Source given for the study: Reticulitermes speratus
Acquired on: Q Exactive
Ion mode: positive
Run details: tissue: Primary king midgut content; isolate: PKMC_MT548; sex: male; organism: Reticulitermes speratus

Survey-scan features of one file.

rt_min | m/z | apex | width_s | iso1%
17.19 | 524.3715 | 7.7e4 | 13 | -
17.21 | 320.2067 | 2.2e4 | 182 | -
17.24 | 960.5954 | 2.2e4 | 24 | -
17.24 | 279.0415 | 2.1e4 | 37 | -
17.27 | 584.4734 | 8.7e4 | 11 | 41
17.27 | 304.2664 | 4.9e4 | 54 | -
17.27 | 425.9146 | 2.7e4 | 37 | -
17.27 | 379.0974 | 2.1e4 | 70 | -
17.30 | 345.9399 | 2.3e4 | 62 | -
17.30 | 427.1806 | 2.2e4 | 8 | -
17.30 | 414.1731 | 2.2e4 | 45 | -
17.30 | 310.9774 | 2.1e4 | 19 | -
17.33 | 326.3052 | 7.4e4 | 11 | 30
17.33 | 304.2300 | 4.3e4 | 175 | -
17.33 | 600.4840 | 3.5e4 | 11 | -
17.33 | 833.2409 | 2.4e4 | 8 | -
17.33 | 338.9070 | 2.4e4 | 24 | -
17.33 | 364.3420 | 2.2e4 | 28 | -
17.35 | 336.3261 | 6.2e4 | 11 | -
17.35 | 376.3187 | 3.3e4 | 9 | -
17.35 | 286.2291 | 2.5e4 | 11 | -
17.35 | 335.9711 | 2.4e4 | 9 | -
17.38 | 427.3894 | 6.7e4 | 9 | -
17.43 | 256.2634 | 4.2e4 | 16 | -
17.43 | 746.5628 | 2.1e4 | 27 | -
17.45 | 401.7638 | 2.9e4 | 29 | -
17.51 | 490.3736 | 3.0e4 | 7 | -
17.51 | 384.3471 | 2.6e4 | 12 | -
17.51 | 287.2359 | 2.5e4 | 10 | -
17.57 | 555.1768 | 5.2e4 | 16 | 45
17.57 | 480.2342 | 3.6e4 | 54 | -
17.57 | 436.3422 | 2.9e4 | 12 | -
17.57 | 828.5163 | 2.3e4 | 27 | -
17.60 | 554.1761 | 8.8e4 | 13 | -
17.60 | 304.2650 | 4.5e4 | 16 | -
17.60 | 342.9624 | 2.5e4 | 34 | -
17.60 | 462.3428 | 2.2e4 | 11 | -
17.63 | 609.3889 | 3.6e4 | 76 | -
17.63 | 292.0282 | 2.6e4 | 58 | -
17.63 | 346.9844 | 2.6e4 | 66 | -
